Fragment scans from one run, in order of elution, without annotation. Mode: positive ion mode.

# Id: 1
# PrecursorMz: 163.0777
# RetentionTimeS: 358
91.0580|2
105.0351|44
106.0386|5
163.0778|100

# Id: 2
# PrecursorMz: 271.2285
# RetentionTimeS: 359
95.0850|10
109.1024|17
121.1031|13
127.1084|11
133.1013|25
206.1996|19
225.2201|12
236.2481|10
253.2165|20
271.2287|100

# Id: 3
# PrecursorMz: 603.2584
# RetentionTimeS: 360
133.0903|10
155.1027|9
165.0944|9
261.1122|80
262.1176|12
337.1090|21
365.1361|100
366.1415|27
425.3005|10
601.3727|9

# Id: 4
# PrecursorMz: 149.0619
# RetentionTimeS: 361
78.9017|1
97.9459|2
100.9791|3
105.0351|18
106.9928|4
120.0902|3
122.1005|2
142.1548|3
149.0615|100

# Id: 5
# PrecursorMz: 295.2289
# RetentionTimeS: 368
107.0863|10
133.1031|12
135.1186|9
151.1139|23
161.1337|10
249.2220|13
259.2087|9
277.2186|100
278.2240|18
295.2296|12

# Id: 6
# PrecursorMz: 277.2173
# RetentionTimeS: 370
84.0819|34
101.0631|39
135.1198|52
149.0263|36
165.0485|35
177.1293|34
191.0877|38
231.2098|36
263.0522|34
277.2178|100

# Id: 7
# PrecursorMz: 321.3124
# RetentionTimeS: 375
139.0768|18
210.1841|16
217.0061|16
217.2668|17
235.7326|16
263.2938|19
281.3220|26
287.2415|17
303.2989|21
321.3110|100

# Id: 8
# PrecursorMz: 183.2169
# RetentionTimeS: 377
83.1043|55
85.1213|53
93.0928|32
95.1073|75
96.1111|30
98.0160|30
109.1293|100
123.1499|34
132.9744|32
165.1258|30

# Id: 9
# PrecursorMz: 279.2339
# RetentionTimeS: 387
93.0713|20
97.0667|14
97.1010|19
121.1016|22
133.1003|18
153.1295|29
181.1230|19
243.2135|19
263.2410|21
279.2339|100

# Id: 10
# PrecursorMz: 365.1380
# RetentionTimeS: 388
89.0615|10
113.1357|9
133.0892|11
174.8693|4
195.1241|11
243.1088|4
347.2926|5
363.1989|7
363.3145|10
365.1385|100

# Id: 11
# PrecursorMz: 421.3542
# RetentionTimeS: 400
85.1030|8
89.0617|19
99.1176|6
113.1346|7
133.0879|36
177.1141|21
195.1216|7
239.1513|53
240.1530|10
421.3546|100

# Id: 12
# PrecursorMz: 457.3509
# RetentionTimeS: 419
211.2059|5
212.2055|4
232.1320|3
281.1891|3
286.2383|2
423.3237|2
441.3344|2
455.3285|6
455.3588|3
457.3500|100

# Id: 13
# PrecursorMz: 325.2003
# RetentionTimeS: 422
83.0878|6
167.1415|7
211.1677|5
231.0980|6
264.2690|5
277.0551|6
291.2821|7
306.2827|5
307.2683|7
325.2001|100

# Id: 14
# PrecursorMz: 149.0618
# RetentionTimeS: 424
87.0755|5
105.0344|16
106.0839|4
106.1188|3
116.9740|4
132.0458|5
134.0636|7
149.0617|100

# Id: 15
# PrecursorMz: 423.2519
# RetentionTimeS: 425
133.0863|16
134.9868|15
162.9794|24
180.9910|100
237.0541|17
239.1503|29
293.1180|16
367.1915|18
421.3533|18
423.2502|26

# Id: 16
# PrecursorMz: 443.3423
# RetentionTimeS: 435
95.0865|9
132.0989|5
233.0807|12
312.2461|5
397.3537|6
407.3276|5
425.3391|12
426.3433|5
427.3262|13
443.3375|100

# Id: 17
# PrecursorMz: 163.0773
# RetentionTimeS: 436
105.0350|54
110.0138|19
116.9545|14
124.0611|6
131.0471|18
146.9586|14
150.9616|11
163.0776|100

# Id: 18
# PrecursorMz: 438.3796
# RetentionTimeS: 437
89.0616|45
127.1487|31
133.0900|60
134.0978|33
239.1509|58
279.2226|28
421.3548|100
422.3589|44
423.3023|28
436.3615|33

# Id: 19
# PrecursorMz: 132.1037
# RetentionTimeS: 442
86.0979|100
86.1118|18
87.1034|8
89.0735|18
117.9737|11
129.9753|18
132.1035|99

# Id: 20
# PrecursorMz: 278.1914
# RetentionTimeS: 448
102.1068|17
105.0727|16
107.0935|19
176.8539|15
183.1719|14
205.1059|17
219.1416|23
219.8307|15
233.1320|15
278.1916|100

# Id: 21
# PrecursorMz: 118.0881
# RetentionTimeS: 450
87.9027|11
91.0560|13
108.0088|14
118.0867|100

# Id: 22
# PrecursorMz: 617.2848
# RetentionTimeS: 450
133.0869|59
182.9971|42
203.0687|44
267.1573|53
303.1209|45
431.1147|45
561.2451|77
590.4024|44
614.4786|57
615.4235|100

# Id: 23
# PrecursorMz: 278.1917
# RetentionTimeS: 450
91.0560|26
99.0803|28
121.1030|30
125.0993|26
142.0670|27
183.1423|25
204.0897|27
233.1362|53
274.1900|33
278.1927|100

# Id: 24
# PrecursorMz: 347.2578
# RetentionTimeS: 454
147.1036|5
240.2375|6
260.1845|7
261.1135|7
290.1708|6
290.9467|7
301.2793|7
315.1902|6
318.1971|6
347.2576|100

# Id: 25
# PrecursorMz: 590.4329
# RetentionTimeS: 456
89.0617|76
99.0825|46
157.1227|61
166.1324|61
175.1337|100
233.1778|85
262.1907|50
313.2973|49
411.3613|98
590.4323|67

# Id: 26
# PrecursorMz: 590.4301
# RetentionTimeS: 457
99.0823|56
166.1303|75
175.1334|48
204.1212|35
204.1523|55
233.0782|49
262.2110|44
265.0869|33
411.3662|100
425.3044|37

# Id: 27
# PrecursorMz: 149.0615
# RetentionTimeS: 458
77.1127|5
105.0343|22
116.9782|4
149.0615|100

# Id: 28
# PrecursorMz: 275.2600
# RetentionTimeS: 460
103.0752|40
123.1394|28
139.1113|27
174.1021|29
178.0852|36
240.1195|37
257.2462|100
258.2526|82
259.1841|33
275.2607|56

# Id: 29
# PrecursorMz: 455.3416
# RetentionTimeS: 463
121.1068|20
130.1633|17
191.1424|18
201.0965|17
213.1334|16
340.2747|18
437.3461|37
438.3390|23
453.3443|23
455.3370|100

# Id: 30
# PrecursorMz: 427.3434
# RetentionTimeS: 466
109.1069|8
133.1172|7
135.0799|8
191.1814|11
220.1883|7
233.1852|7
315.2928|10
366.2337|8
425.2889|21
427.3428|100

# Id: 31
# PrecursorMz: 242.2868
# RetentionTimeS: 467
140.9867|8
167.1057|6
173.0996|7
178.1813|8
198.0640|13
223.0705|7
224.1703|5
225.1804|6
226.1539|7
242.2884|100

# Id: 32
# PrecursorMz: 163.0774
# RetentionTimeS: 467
87.9552|17
105.0349|75
106.0370|17
128.0180|6
163.0761|100

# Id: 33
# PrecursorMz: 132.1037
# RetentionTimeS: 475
85.9568|7
86.0982|60
87.0995|11
91.0049|16
100.0145|14
109.0173|14
111.0231|24
112.0211|9
120.9675|13
132.1044|100

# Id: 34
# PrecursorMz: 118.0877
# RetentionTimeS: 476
97.9086|14
118.0869|100

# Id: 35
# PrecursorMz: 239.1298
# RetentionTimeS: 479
105.0346|80
106.0367|14
107.0442|14
117.0919|45
159.9903|15
161.1010|16
163.0778|100
164.0837|15
186.0918|14
239.1287|26

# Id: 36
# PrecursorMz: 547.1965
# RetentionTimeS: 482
167.1135|9
174.1290|11
233.0814|22
288.8449|10
321.2931|9
337.1053|100
338.1066|36
339.0957|9
431.3571|10
477.2411|9

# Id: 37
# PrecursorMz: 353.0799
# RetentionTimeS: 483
101.0453|31
121.0706|34
219.2159|34
251.2839|30
277.2574|31
307.2664|72
312.2222|31
331.3060|100
351.2172|86
353.0837|49

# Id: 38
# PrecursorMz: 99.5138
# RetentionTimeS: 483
88.0037|68
99.5145|100

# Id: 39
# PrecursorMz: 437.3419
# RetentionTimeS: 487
123.1160|9
163.1487|10
165.0866|9
173.0974|11
187.1482|15
193.1594|9
297.2525|9
419.3239|12
435.3296|13
437.3440|100

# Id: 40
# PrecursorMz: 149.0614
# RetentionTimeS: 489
87.0975|4
91.0560|9
105.0362|9
105.0522|8
116.9694|7
121.0658|5
149.0615|100

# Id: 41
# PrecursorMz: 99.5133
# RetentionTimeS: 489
97.0163|100
98.0088|90

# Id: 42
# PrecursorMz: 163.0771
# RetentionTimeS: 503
104.0444|7
105.0341|27
112.0941|19
117.9608|19
121.0661|17
126.9608|23
135.1175|25
150.9569|19
161.0483|28
163.0784|100

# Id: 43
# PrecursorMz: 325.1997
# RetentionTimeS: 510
116.9804|12
126.9652|12
163.0803|10
187.1185|10
205.1251|12
273.1908|11
280.2239|10
284.3020|17
323.1825|11
325.1997|100

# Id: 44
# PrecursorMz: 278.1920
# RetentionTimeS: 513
91.0580|32
117.0879|19
127.0771|19
179.0907|27
191.0876|23
218.1161|32
231.1159|19
233.1313|68
276.2317|19
278.1937|100

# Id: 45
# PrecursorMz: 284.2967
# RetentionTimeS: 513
82.8976|5
93.0683|4
111.0755|6
114.0619|4
118.9689|4
125.0950|5
171.1199|5
242.2908|7
265.2488|6
284.2975|100

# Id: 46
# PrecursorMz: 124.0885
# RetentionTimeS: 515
123.0950|17
124.0361|9
124.0879|100
124.1187|3

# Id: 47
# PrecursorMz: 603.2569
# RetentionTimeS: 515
245.1390|15
261.1090|44
262.1168|19
291.1211|14
337.0991|16
363.1938|14
365.1375|100
366.1406|28
411.3624|17
601.4666|87

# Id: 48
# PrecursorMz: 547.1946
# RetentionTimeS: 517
80.9633|6
87.0514|5
89.0585|5
233.0797|15
261.1087|7
295.2205|5
336.9315|5
337.1062|100
338.1095|20
545.3957|5

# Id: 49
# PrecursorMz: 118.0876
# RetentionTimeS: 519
117.1051|14
117.9616|15
118.0880|100
118.1274|14

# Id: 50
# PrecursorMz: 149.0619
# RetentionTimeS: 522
85.0489|6
98.0426|3
105.0353|21
106.9354|6
107.0876|7
109.0798|9
116.9741|6
118.9691|1
121.0290|6
149.0615|100

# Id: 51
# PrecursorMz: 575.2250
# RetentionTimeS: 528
233.0777|13
261.1114|47
317.1790|13
337.1063|100
337.1556|8
338.1094|23
365.1356|47
365.1787|8
366.1400|10
573.4105|11

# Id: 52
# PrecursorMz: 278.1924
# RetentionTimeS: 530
91.0562|34
105.0721|30
117.0729|31
160.9296|20
179.0861|26
192.0955|29
205.0963|19
218.1101|22
221.1209|19
278.1958|100

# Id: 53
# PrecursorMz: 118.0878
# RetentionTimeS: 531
79.1528|15
118.0874|100

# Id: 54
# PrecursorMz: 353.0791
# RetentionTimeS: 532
127.1511|28
143.0712|21
151.1033|25
220.8460|18
223.0938|18
277.2567|25
311.1231|22
334.3058|17
351.2132|100
351.2747|18

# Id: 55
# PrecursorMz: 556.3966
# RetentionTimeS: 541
99.0838|56
108.0872|57
117.0922|100
137.1068|60
166.1281|42
175.1346|98
195.1513|43
215.1669|40
447.2952|40
554.4278|39

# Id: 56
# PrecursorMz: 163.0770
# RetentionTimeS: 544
85.8942|3
105.0349|100
106.0368|26
115.9670|25
123.0469|20
124.0345|31
145.0586|30
163.0780|82

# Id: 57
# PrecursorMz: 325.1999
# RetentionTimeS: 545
87.0439|10
88.0483|10
189.1333|12
235.1832|10
261.8995|11
263.8876|9
265.1452|11
269.1350|11
323.2122|9
325.2008|100

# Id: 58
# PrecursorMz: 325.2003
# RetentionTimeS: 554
91.1093|10
99.0844|13
141.0975|10
147.1201|12
157.0920|10
173.1281|12
261.9023|15
269.1383|11
323.1538|13
325.1987|100

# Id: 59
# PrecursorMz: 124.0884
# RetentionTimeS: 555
87.1127|7
124.0884|100

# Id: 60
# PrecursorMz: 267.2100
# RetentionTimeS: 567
99.0996|9
126.8888|7
127.1039|9
195.0970|7
209.1533|9
218.7899|9
228.1748|8
249.1924|13
254.8012|7
267.2097|100

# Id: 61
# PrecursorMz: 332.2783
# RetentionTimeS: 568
105.0765|9
109.1443|4
149.1189|100
149.1511|3
150.1210|21
293.8288|3

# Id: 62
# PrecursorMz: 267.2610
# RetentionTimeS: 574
105.0787|7
107.1308|12
123.0944|8
158.9172|7
181.1924|6
195.2012|6
209.2023|8
249.2822|7
265.2443|6
267.2620|100

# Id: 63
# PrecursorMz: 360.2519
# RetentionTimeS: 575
85.9275|6
105.0561|15
163.1089|100
164.1108|27
164.1444|6
165.1108|6
170.1197|6
250.9007|6
336.9605|6
358.3385|6

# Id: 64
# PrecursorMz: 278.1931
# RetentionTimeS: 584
91.0565|11
105.0721|10
117.0712|16
163.0603|8
189.0928|9
191.0842|15
205.0991|9
218.1068|10
233.1357|30
278.1916|100

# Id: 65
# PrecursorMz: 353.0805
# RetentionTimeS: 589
96.9259|14
122.0900|11
125.0376|14
144.9944|12
279.1906|12
296.1578|10
308.1962|16
351.1812|13
351.2162|100
353.0841|20

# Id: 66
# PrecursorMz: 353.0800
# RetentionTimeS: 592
105.0607|23
114.1385|28
160.0811|21
219.1068|27
293.1444|20
295.1456|19
309.1771|22
333.2022|23
351.2150|100
353.0795|62

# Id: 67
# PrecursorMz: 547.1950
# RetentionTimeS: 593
226.9528|9
232.1177|6
233.0810|13
305.1415|10
337.1069|100
337.1583|6
338.1081|36
339.1033|8
410.2805|6
545.3932|9

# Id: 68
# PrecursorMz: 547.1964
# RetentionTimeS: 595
92.0016|7
124.0880|8
193.0159|15
233.0855|30
234.0817|8
305.1404|20
337.1072|100
338.1082|44
339.1032|8
545.3803|13

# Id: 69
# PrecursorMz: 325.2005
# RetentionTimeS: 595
90.9748|16
98.9205|9
151.0427|11
243.1456|11
251.9107|10
258.9324|9
269.1422|9
307.1779|9
323.1559|10
325.2008|100

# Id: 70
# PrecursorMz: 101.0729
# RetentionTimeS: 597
89.0032|23
89.9973|13
90.9502|19
92.0054|20
97.0336|19
98.0095|35
101.0735|100

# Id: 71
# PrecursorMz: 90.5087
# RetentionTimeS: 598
78.0009|6
78.9964|9
79.0193|21
80.0007|11
82.9972|5
84.9976|4
87.0057|100
88.0058|53
88.0242|35
89.0038|14

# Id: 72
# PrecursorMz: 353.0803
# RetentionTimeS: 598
143.9549|18
146.1791|18
221.0354|19
234.9610|16
268.0700|16
274.9219|16
285.0247|17
291.8016|15
311.1621|16
353.0806|100

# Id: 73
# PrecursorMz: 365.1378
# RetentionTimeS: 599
90.9785|7
160.9979|9
189.0925|8
209.0873|7
220.9054|8
266.9134|18
280.8334|9
320.8618|8
363.2265|10
365.1404|100

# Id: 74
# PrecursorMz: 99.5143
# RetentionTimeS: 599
78.0001|26
82.9985|6
87.0054|100
88.0060|27
89.0031|16
90.0090|5
90.9482|6
96.0109|40
97.0108|34
98.0088|5

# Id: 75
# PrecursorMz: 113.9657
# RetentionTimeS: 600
90.9489|9
99.0113|3
100.0048|3
100.9350|3
102.0093|6
108.0131|3
108.8888|3
108.9614|3
111.0168|3
113.9656|100

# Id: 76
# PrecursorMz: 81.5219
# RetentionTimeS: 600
79.0207|100
79.1139|9
79.2288|7
79.5203|31
79.7517|4

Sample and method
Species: Homo sapiens
Instrument: maXis
Preparation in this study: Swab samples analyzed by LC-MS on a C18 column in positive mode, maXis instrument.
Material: skin swab, navel
Method: C18 column, positive mode, maXis
Title: Surferbiome London
